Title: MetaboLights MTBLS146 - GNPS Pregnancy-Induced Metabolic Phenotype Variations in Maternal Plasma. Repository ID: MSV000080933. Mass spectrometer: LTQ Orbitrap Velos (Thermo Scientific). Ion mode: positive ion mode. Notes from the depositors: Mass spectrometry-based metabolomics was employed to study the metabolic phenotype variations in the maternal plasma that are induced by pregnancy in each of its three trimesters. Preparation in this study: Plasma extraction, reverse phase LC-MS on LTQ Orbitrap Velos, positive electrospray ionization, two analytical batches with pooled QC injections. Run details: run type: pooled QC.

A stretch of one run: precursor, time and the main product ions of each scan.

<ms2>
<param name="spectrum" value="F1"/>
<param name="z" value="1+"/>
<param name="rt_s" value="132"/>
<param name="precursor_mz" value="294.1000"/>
<mz>160.0595 161.0736 132.1003 248.1671 133.0999 247.1476</mz>
<intensity>999 724 182 109 92 69</intensity>
</ms2>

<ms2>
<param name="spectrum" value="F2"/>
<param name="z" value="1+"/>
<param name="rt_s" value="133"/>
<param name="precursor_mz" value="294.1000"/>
<mz>160.0834 161.0477 132.1105 248.1481 133.0927 247.1524</mz>
<intensity>999 694 197 100 87 71</intensity>
</ms2>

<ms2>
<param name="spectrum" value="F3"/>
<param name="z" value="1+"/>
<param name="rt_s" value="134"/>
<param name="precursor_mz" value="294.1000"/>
<mz>160.0978 161.0554 132.1140 248.1158 133.0971 247.1321</mz>
<intensity>999 772 186 129 101 65</intensity>
</ms2>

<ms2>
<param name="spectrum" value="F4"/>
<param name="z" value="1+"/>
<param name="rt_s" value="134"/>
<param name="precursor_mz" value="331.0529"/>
<mz>287.1507 269.1512 225.1004 273.1820 251.1710</mz>
<intensity>999 260 118 24 23</intensity>
</ms2>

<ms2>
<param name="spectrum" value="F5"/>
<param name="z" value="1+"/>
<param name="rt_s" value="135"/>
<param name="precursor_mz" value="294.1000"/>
<mz>160.0414 161.0574 132.0683 248.1384 133.1044 247.1485</mz>
<intensity>999 671 176 108 83 61</intensity>
</ms2>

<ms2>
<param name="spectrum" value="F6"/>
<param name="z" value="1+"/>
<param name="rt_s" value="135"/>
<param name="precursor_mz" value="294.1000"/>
<mz>160.0614 161.0502 132.0893 248.0812 133.0789 247.1450</mz>
<intensity>999 909 179 138 126 56</intensity>
</ms2>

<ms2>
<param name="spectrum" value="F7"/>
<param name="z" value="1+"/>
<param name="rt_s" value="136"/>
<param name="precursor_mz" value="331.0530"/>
<mz>287.1156 269.0811 225.0327 313.1685</mz>
<intensity>999 273 132 21</intensity>
</ms2>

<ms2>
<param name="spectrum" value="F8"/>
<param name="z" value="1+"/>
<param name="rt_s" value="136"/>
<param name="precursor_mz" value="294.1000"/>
<mz>160.1070 161.0929 132.1150 248.1497 133.1234 247.1853</mz>
<intensity>999 845 194 135 109 57</intensity>
</ms2>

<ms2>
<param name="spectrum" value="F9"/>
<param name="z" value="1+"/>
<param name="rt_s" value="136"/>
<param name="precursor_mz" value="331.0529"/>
<mz>287.0860 269.0857 225.0279 287.7833 271.0886 251.1128 243.1119</mz>
<intensity>999 266 109 31 29 23 22</intensity>
</ms2>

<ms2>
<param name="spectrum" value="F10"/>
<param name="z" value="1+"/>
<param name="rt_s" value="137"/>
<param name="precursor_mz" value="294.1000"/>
<mz>160.1243 161.0893 132.1235 248.1633 133.1305 247.1895</mz>
<intensity>999 633 169 107 84 74</intensity>
</ms2>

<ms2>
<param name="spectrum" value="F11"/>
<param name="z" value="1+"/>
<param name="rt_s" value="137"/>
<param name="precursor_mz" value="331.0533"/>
<mz>287.1323 269.0983 225.0677 271.0123</mz>
<intensity>999 310 121 24</intensity>
</ms2>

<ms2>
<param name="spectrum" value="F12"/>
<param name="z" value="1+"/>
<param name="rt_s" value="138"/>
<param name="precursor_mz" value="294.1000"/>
<mz>160.0850 161.0582 132.1060 248.1286 133.1037 247.1596</mz>
<intensity>999 822 182 134 111 64</intensity>
</ms2>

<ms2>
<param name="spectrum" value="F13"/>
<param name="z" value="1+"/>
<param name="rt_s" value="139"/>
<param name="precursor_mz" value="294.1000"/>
<mz>160.0620 161.0403 132.0703 248.1229 133.0546 247.1383</mz>
<intensity>999 863 178 137 109 52</intensity>
</ms2>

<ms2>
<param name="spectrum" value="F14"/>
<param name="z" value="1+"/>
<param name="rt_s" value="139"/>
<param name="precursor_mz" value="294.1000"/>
<mz>160.1006 161.0656 132.1022 248.1361 133.1121 247.1545</mz>
<intensity>999 686 161 105 93 63</intensity>
</ms2>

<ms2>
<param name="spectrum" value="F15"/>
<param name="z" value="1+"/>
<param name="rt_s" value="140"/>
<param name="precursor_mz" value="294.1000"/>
<mz>160.1042 161.0680 132.0900 248.1600 133.1124 247.1381</mz>
<intensity>999 806 172 147 112 60</intensity>
</ms2>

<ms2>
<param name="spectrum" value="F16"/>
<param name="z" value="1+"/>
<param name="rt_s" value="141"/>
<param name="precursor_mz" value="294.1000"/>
<mz>160.1129 161.0658 132.0885 248.1306 133.0916 247.1529</mz>
<intensity>999 959 173 171 126 55</intensity>
</ms2>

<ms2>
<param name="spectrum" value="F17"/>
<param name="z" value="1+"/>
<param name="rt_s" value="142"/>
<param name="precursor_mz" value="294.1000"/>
<mz>160.0656 161.0487 132.0988 248.1298 133.0595 247.1107</mz>
<intensity>999 710 180 125 93 58</intensity>
</ms2>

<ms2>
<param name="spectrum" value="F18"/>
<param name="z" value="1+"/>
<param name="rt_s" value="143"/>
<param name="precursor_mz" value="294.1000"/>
<mz>160.0597 161.0542 132.0793 248.1548 133.0878 247.1447</mz>
<intensity>999 573 175 92 67 55</intensity>
</ms2>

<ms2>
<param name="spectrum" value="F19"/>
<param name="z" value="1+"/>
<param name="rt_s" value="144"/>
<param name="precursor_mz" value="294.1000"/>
<mz>160.1130 161.0553 132.1134 248.1483 133.1113 247.1349</mz>
<intensity>999 874 179 136 123 62</intensity>
</ms2>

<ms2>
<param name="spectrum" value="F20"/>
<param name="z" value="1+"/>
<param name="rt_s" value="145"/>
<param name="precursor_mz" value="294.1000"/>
<mz>160.0969 161.0642 132.1257 248.1384 133.0918 247.1629</mz>
<intensity>999 633 172 102 82 66</intensity>
</ms2>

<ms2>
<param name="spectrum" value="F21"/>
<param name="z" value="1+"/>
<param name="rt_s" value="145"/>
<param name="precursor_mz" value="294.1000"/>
<mz>160.0792 161.0688 132.1031 248.1646 133.0966 247.1514</mz>
<intensity>999 756 178 121 90 69</intensity>
</ms2>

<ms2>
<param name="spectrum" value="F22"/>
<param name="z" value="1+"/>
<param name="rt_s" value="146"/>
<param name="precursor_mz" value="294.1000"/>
<mz>160.0409 161.0410 132.0446 248.1179 133.0726 247.1015</mz>
<intensity>999 715 186 109 95 68</intensity>
</ms2>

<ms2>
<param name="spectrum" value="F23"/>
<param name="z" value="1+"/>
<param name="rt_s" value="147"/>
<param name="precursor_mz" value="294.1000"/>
<mz>160.0452 161.0212 132.0749 248.1159 133.0595 247.1041</mz>
<intensity>999 620 179 99 89 70</intensity>
</ms2>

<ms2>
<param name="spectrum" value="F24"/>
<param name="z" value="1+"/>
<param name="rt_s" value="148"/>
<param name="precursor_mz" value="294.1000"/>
<mz>161.0750 160.0841 132.1230 248.1842 133.1230 247.1897</mz>
<intensity>999 989 180 165 141 53</intensity>
</ms2>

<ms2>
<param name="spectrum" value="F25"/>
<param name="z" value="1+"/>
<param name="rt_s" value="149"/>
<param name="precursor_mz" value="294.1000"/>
<mz>160.1101 161.0707 132.1022 248.1265 133.1166 247.1788</mz>
<intensity>999 617 171 105 79 68</intensity>
</ms2>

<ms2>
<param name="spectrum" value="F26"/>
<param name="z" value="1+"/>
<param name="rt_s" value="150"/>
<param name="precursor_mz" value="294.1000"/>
<mz>160.0634 161.0451 132.0909 248.0930 133.0579 247.1025</mz>
<intensity>999 787 191 143 101 63</intensity>
</ms2>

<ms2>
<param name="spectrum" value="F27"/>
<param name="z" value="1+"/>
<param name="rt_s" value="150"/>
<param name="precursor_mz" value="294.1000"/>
<mz>160.0766 161.0578 132.0995 248.1739 133.1108 247.1811</mz>
<intensity>999 588 165 101 79 75</intensity>
</ms2>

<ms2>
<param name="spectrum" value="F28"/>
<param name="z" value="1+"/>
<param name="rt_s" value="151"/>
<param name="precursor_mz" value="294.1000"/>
<mz>160.0458 161.0496 132.0721 248.1240 133.0821 247.1921</mz>
<intensity>999 944 182 139 122 56</intensity>
</ms2>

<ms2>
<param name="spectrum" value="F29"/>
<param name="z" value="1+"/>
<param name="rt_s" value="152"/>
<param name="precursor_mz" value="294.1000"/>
<mz>160.1224 161.0601 132.1021 248.1710 133.1158 247.1596</mz>
<intensity>999 866 180 140 112 59</intensity>
</ms2>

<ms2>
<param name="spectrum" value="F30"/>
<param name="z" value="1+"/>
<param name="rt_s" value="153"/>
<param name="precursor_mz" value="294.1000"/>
<mz>160.0919 161.0674 132.0994 248.1761 133.1059 247.1670</mz>
<intensity>999 768 178 118 104 69</intensity>
</ms2>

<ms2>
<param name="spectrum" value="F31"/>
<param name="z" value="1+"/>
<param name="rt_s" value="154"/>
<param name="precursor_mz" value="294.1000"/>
<mz>160.0660 161.0522 132.0707 248.1439 133.0911 247.1497</mz>
<intensity>999 879 173 146 109 58</intensity>
</ms2>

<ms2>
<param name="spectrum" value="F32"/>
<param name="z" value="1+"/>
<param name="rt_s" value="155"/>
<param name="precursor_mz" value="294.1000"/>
<mz>160.0668 161.0364 132.0800 248.1080 133.0880 247.1196</mz>
<intensity>999 684 178 104 76 68</intensity>
</ms2>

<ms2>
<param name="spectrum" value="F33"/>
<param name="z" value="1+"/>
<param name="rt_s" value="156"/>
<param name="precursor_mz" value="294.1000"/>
<mz>160.1089 161.0630 132.0781 248.1449 133.0761 247.1163</mz>
<intensity>999 693 170 124 85 65</intensity>
</ms2>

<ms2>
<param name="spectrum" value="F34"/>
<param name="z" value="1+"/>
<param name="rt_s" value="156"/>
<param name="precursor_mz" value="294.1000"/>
<mz>160.0653 161.0439 132.0647 248.1150 133.0880 247.1153</mz>
<intensity>999 950 201 136 116 55</intensity>
</ms2>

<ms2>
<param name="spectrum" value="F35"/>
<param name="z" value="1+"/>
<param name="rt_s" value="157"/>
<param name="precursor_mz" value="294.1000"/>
<mz>160.0965 161.0817 132.1245 248.1631 133.1129 247.1635</mz>
<intensity>999 641 175 114 87 72</intensity>
</ms2>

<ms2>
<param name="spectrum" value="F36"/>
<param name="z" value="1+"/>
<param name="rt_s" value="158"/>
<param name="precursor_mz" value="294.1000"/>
<mz>160.0921 161.0715 132.1166 248.1234 133.0835 247.1390</mz>
<intensity>999 665 186 99 84 59</intensity>
</ms2>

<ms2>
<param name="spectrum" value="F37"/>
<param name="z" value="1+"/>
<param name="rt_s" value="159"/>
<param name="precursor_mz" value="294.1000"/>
<mz>160.1096 161.0686 132.1101 248.1548 133.0973 247.1470</mz>
<intensity>999 794 184 139 106 62</intensity>
</ms2>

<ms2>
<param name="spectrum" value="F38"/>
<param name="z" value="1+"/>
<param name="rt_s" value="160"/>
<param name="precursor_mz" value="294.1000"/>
<mz>160.1039 161.0691 132.1447 248.1786 133.1572 247.1851</mz>
<intensity>999 749 169 125 104 69</intensity>
</ms2>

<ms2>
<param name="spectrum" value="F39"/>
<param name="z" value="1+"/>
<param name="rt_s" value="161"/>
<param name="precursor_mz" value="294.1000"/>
<mz>160.0826 161.0635 132.1035 248.1642 133.0817 247.1629</mz>
<intensity>999 625 173 111 86 75</intensity>
</ms2>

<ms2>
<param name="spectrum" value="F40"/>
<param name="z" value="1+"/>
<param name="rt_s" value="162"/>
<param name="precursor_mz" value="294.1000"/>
<mz>160.0650 161.0358 132.1119 248.1578 133.0825 247.0800</mz>
<intensity>999 670 176 117 83 78</intensity>
</ms2>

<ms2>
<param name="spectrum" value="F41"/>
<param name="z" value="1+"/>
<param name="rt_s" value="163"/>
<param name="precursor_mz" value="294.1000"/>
<mz>160.0487 161.0536 132.0773 248.1655 133.0827 247.1454</mz>
<intensity>999 666 176 103 82 69</intensity>
</ms2>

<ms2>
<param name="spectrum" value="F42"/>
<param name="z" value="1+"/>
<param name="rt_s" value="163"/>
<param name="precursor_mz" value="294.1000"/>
<mz>160.0865 161.0330 132.0888 248.1403 133.0811 247.1388</mz>
<intensity>999 894 190 149 120 59</intensity>
</ms2>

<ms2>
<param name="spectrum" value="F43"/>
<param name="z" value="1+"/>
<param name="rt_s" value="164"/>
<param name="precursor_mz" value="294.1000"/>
<mz>160.0560 161.0574 132.1004 248.1256 133.0728 247.1500</mz>
<intensity>999 934 191 148 126 56</intensity>
</ms2>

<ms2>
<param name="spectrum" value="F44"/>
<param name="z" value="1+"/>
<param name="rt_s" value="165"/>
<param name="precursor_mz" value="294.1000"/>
<mz>160.1030 161.0596 132.1003 248.1568 133.0910 247.1008</mz>
<intensity>999 836 180 123 105 55</intensity>
</ms2>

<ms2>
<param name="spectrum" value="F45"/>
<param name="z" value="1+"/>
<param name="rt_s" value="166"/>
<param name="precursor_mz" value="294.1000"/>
<mz>160.0666 161.0465 132.0833 248.1570 133.0918 247.1297</mz>
<intensity>999 650 174 104 75 65</intensity>
</ms2>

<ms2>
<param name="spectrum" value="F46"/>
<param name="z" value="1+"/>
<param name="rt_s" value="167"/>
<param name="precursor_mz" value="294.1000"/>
<mz>160.0764 161.0634 132.0901 248.1552 133.0988 247.1318</mz>
<intensity>999 747 161 130 92 65</intensity>
</ms2>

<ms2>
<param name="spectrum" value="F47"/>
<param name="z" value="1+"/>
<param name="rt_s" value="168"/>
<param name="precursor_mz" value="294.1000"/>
<mz>160.0572 161.0394 132.0862 248.1248 133.0925 247.1687</mz>
<intensity>999 821 175 146 118 70</intensity>
</ms2>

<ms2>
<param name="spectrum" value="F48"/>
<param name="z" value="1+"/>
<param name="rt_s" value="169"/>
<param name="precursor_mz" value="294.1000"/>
<mz>160.0837 161.0824 132.1175 248.1842 247.1818 133.1301</mz>
<intensity>999 561 160 78 76 73</intensity>
</ms2>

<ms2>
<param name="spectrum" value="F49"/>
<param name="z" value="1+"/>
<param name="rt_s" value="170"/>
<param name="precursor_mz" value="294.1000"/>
<mz>160.0721 161.0518 132.0831 248.1253 133.0993 247.1437</mz>
<intensity>999 770 186 130 99 58</intensity>
</ms2>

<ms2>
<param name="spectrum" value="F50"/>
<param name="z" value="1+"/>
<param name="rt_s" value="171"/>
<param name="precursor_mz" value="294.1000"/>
<mz>160.1157 161.0546 132.0864 248.1734 133.1001 247.1349</mz>
<intensity>999 817 175 136 113 71</intensity>
</ms2>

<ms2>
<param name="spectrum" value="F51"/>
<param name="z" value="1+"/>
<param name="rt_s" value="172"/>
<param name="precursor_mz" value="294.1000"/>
<mz>160.0397 161.0399 132.0771 248.1220 133.0655 247.1168</mz>
<intensity>999 705 190 108 77 63</intensity>
</ms2>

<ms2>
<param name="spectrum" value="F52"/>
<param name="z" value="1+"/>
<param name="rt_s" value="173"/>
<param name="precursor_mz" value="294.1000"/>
<mz>160.0788 161.0438 132.1013 248.0906 133.1107 247.1121</mz>
<intensity>999 667 184 102 87 60</intensity>
</ms2>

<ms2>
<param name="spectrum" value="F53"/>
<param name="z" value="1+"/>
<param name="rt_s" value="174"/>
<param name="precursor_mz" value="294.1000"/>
<mz>160.0899 161.0870 132.0803 248.1551 133.0699 247.1306</mz>
<intensity>999 787 175 132 94 61</intensity>
</ms2>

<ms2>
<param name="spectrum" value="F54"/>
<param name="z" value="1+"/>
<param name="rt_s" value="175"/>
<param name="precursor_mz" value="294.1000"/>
<mz>160.0683 161.0653 132.1140 248.1658 133.0885 247.1579</mz>
<intensity>999 681 177 99 89 79</intensity>
</ms2>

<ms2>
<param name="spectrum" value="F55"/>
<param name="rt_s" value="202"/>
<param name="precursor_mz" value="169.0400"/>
<mz>141.0093 152.0031 126.0409 151.0636 123.1369 142.1589 125.0907 109.0658 137.0045 127.1396</mz>
<intensity>999 313 103 80 38 36 36 28 27 26</intensity>
</ms2>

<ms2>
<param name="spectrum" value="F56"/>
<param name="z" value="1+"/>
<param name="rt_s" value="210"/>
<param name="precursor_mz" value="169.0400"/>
<mz>141.0689 152.0155 126.0612 151.0825 142.1219 125.0696 127.0426</mz>
<intensity>999 326 107 71 45 25 23</intensity>
</ms2>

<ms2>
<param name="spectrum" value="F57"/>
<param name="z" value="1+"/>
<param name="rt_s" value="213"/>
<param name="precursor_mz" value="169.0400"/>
<mz>141.0093 151.9824 126.0728 151.0980 142.0542 126.9925 152.9865</mz>
<intensity>999 351 105 65 58 22 21</intensity>
</ms2>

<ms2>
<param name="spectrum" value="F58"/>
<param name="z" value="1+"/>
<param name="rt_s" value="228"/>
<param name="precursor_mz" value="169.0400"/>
<mz>141.0788 152.0187 151.0945 126.0689 127.1045 141.9722 137.1036 125.0736</mz>
<intensity>999 371 115 81 49 43 29 27</intensity>
</ms2>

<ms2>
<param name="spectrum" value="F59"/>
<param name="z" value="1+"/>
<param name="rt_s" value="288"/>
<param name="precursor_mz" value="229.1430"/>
<mz>211.1339 147.1042 129.1013 193.1531 142.1601 111.1112 141.1736 83.1201 201.0693 185.0569</mz>
<intensity>999 479 375 139 84 73 53 49 28 23</intensity>
</ms2>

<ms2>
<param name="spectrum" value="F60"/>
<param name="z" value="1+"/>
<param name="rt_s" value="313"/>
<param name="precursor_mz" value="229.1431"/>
<mz>211.1248 147.1084 129.1011 193.1028 111.0854 142.1207 141.1831 183.0475 197.0898</mz>
<intensity>999 416 348 118 71 65 45 20 20</intensity>
</ms2>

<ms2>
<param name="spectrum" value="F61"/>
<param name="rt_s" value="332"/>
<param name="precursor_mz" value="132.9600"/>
<mz>89.0141 115.0163 87.0852 88.0510 90.1252 101.0564 116.1003</mz>
<intensity>999 359 197 95 53 27 22</intensity>
</ms2>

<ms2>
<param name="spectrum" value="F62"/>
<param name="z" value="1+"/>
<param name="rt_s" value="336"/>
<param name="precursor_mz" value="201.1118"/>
<mz>183.1290 129.0956 111.1233 147.0875 169.0343 101.1206 173.0919 157.0389 155.0205 165.1995</mz>
<intensity>999 958 296 71 51 39 30 28 27 20</intensity>
</ms2>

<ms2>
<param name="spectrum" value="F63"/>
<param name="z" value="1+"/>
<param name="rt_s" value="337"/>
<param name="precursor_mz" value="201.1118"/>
<mz>183.0703 129.0359 111.0699 147.0524 101.1049 157.0479 169.0192 154.9724 153.1431 173.0719</mz>
<intensity>999 946 297 79 44 37 37 29 24 21</intensity>
</ms2>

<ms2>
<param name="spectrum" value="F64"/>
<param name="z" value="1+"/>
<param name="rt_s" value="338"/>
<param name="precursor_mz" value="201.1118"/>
<mz>183.0663 129.0467 111.0906 147.0607 101.1302 169.1122 157.0735 165.0762 155.0325 153.1028 185.0016</mz>
<intensity>999 921 295 58 44 41 34 27 27 23 20</intensity>
</ms2>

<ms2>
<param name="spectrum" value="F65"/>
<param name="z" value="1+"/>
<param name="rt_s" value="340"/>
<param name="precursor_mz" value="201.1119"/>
<mz>183.0605 129.0250 111.0676 147.0503 168.9672 101.0132 156.9861 154.9889 172.9944 153.0999 165.1503</mz>
<intensity>999 983 300 71 50 39 29 29 25 23 23</intensity>
</ms2>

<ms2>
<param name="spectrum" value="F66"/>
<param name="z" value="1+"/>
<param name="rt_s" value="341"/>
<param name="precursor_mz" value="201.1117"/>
<mz>183.0804 129.0373 111.0878 147.0481 168.9962 101.0600 157.1031 155.0091 165.1137 153.0731 185.0202</mz>
<intensity>999 987 298 78 45 37 30 25 24 23 21</intensity>
</ms2>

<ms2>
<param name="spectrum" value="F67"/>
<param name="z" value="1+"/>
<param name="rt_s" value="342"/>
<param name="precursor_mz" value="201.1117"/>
<mz>183.0336 129.0369 111.0869 147.0803 169.0161 101.0281 155.0820 165.1052 156.9955 173.0842</mz>
<intensity>999 994 304 66 39 38 35 33 29 22</intensity>
</ms2>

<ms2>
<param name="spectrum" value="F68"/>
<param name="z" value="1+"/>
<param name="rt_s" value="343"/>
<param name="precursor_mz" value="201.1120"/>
<mz>183.1003 129.0794 111.0807 147.0893 101.1089 169.0300 165.0497 157.0069 173.0939 155.1077</mz>
<intensity>999 993 276 67 44 32 27 26 24 23</intensity>
</ms2>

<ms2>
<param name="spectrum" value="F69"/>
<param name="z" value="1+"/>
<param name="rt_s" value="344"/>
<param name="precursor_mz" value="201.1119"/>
<mz>183.1095 129.0403 111.0895 147.0696 101.1164 169.0010 173.1626 157.0492 154.9775 165.1663</mz>
<intensity>999 949 300 70 46 34 32 30 28 26</intensity>
</ms2>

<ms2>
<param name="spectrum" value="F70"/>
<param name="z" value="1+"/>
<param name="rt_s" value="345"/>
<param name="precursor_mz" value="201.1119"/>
<mz>183.1048 129.0955 111.0789 147.0718 101.0968 169.0383 165.1807 157.0171 155.0160 173.1448</mz>
<intensity>999 948 288 70 40 36 31 29 23 22</intensity>
</ms2>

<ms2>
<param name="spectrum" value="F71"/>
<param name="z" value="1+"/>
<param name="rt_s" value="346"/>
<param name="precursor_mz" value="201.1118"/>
<mz>183.0879 129.0735 111.0686 147.0503 101.1197 155.0130 165.1201 157.0323 169.0198</mz>
<intensity>999 980 292 63 43 31 30 29 25</intensity>
</ms2>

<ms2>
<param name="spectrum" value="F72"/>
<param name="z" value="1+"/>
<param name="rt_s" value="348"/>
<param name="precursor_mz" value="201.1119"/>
<mz>183.1424 129.0929 111.0954 147.1006 101.1201 169.0106 155.0363 157.0905 173.1697 165.1054</mz>
<intensity>999 966 322 63 41 33 33 30 28 27</intensity>
</ms2>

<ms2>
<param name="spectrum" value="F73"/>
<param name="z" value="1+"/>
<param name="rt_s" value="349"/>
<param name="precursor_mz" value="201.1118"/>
<mz>183.1366 129.0938 111.0998 147.0946 101.1336 157.0357 155.1415 165.1870 169.0591 173.0952</mz>
<intensity>999 940 273 69 37 30 26 25 23 21</intensity>
</ms2>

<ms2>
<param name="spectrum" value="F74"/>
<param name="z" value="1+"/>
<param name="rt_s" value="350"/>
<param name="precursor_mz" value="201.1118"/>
<mz>183.1206 129.0817 111.1101 147.1060 169.0543 157.0760 165.0430 155.0441 172.9854</mz>
<intensity>999 957 315 68 34 34 28 23 21</intensity>
</ms2>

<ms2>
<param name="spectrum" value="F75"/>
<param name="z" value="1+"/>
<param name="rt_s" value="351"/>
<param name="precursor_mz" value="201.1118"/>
<mz>183.0751 129.0336 111.0991 147.0408 101.0772 155.0539 165.1786 157.0057 173.0684 169.1022 153.0737</mz>
<intensity>999 960 306 70 45 30 29 27 27 25 25</intensity>
</ms2>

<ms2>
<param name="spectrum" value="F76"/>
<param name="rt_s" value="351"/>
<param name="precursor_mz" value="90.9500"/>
<mz>73.0259 61.0562</mz>
<intensity>999 84</intensity>
</ms2>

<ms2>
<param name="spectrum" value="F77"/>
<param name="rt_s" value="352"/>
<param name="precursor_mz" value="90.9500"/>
<mz>73.0888 80.9723 73.9813</mz>
<intensity>999 41 37</intensity>
</ms2>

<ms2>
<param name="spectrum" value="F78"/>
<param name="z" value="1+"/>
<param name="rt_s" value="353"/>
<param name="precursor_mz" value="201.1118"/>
<mz>129.0813 183.1172 111.0985 147.0795 101.0959 155.0364 165.1286 157.0271 169.0710 173.0515</mz>
<intensity>999 999 306 70 34 30 27 26 26 22</intensity>
</ms2>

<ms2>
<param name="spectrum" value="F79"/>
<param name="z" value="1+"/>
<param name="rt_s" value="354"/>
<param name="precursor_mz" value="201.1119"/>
<mz>183.1169 129.0805 111.0692 147.0568 101.0851 156.9800 173.1352 165.0886 168.9797 155.0497</mz>
<intensity>999 957 293 75 40 28 24 24 23 21</intensity>
</ms2>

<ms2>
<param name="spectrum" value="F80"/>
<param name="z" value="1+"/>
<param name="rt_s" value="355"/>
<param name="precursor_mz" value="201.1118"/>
<mz>183.0688 129.0762 111.1070 147.0497 101.1047 155.0089 156.9728 169.0099 165.1827 173.0565</mz>
<intensity>999 997 302 70 45 38 31 31 24 22</intensity>
</ms2>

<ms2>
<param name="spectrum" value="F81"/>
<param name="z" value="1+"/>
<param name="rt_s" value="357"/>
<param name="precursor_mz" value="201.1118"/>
<mz>183.1469 129.0982 147.0995 157.0374 155.1183 169.1426 173.1373 153.1381</mz>
<intensity>999 890 62 33 26 23 23 21</intensity>
</ms2>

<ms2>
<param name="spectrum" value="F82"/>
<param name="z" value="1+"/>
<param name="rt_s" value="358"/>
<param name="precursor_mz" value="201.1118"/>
<mz>129.0841 183.0988 111.1130 147.0833 101.1058 157.0052 173.0986 165.1055 155.1032 169.1214</mz>
<intensity>999 994 300 70 40 28 28 27 25 23</intensity>
</ms2>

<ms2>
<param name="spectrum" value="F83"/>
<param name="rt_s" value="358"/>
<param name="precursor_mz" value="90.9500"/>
<mz>73.0726 59.0823 63.0791 74.0145</mz>
<intensity>999 359 46 24</intensity>
</ms2>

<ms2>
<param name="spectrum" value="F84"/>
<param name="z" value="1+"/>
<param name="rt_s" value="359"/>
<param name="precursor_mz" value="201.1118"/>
<mz>183.1215 129.0957 111.0992 147.0547 101.1247 155.0445 157.0658 169.1397 165.1263</mz>
<intensity>999 943 268 71 47 33 27 23 21</intensity>
</ms2>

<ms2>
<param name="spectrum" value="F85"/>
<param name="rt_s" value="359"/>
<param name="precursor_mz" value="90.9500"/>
<mz>73.0486 72.0861 79.1122</mz>
<intensity>999 210 27</intensity>
</ms2>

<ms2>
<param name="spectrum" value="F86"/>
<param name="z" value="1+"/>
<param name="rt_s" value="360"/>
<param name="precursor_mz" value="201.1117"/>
<mz>183.0916 129.0706 111.0776 147.0260 101.0875 157.0042 165.0759 155.0054 169.0414 153.1138 173.0375</mz>
<intensity>999 976 296 71 44 30 29 27 24 23 22</intensity>
</ms2>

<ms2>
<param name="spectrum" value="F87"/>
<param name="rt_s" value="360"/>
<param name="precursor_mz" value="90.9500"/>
<mz>73.0036 59.0428 72.1002 61.0697 73.9957 79.9785</mz>
<intensity>999 277 196 176 35 26</intensity>
</ms2>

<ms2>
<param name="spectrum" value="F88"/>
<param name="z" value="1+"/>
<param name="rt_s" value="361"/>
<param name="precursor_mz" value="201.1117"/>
<mz>183.0989 129.0828 111.0924 147.0343 101.1079 155.0840 157.0699 165.1211 169.0796</mz>
<intensity>999 956 279 73 42 24 23 22 21</intensity>
</ms2>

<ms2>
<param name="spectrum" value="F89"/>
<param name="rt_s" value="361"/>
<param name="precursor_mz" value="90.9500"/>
<mz>73.0339 59.0285 72.0800 57.9742</mz>
<intensity>999 360 269 100</intensity>
</ms2>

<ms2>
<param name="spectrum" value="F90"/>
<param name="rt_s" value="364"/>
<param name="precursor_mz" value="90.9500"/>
<mz>73.1428 59.1658 72.2047 61.1230 62.1201 74.0414 58.2366 63.0371 79.1209</mz>
<intensity>999 293 245 98 90 48 36 35 21</intensity>
</ms2>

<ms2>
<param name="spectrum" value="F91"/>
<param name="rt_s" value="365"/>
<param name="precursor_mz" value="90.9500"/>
<mz>73.0150 58.9758 72.0934 61.0749 74.0684 82.0258</mz>
<intensity>999 369 205 50 31 22</intensity>
</ms2>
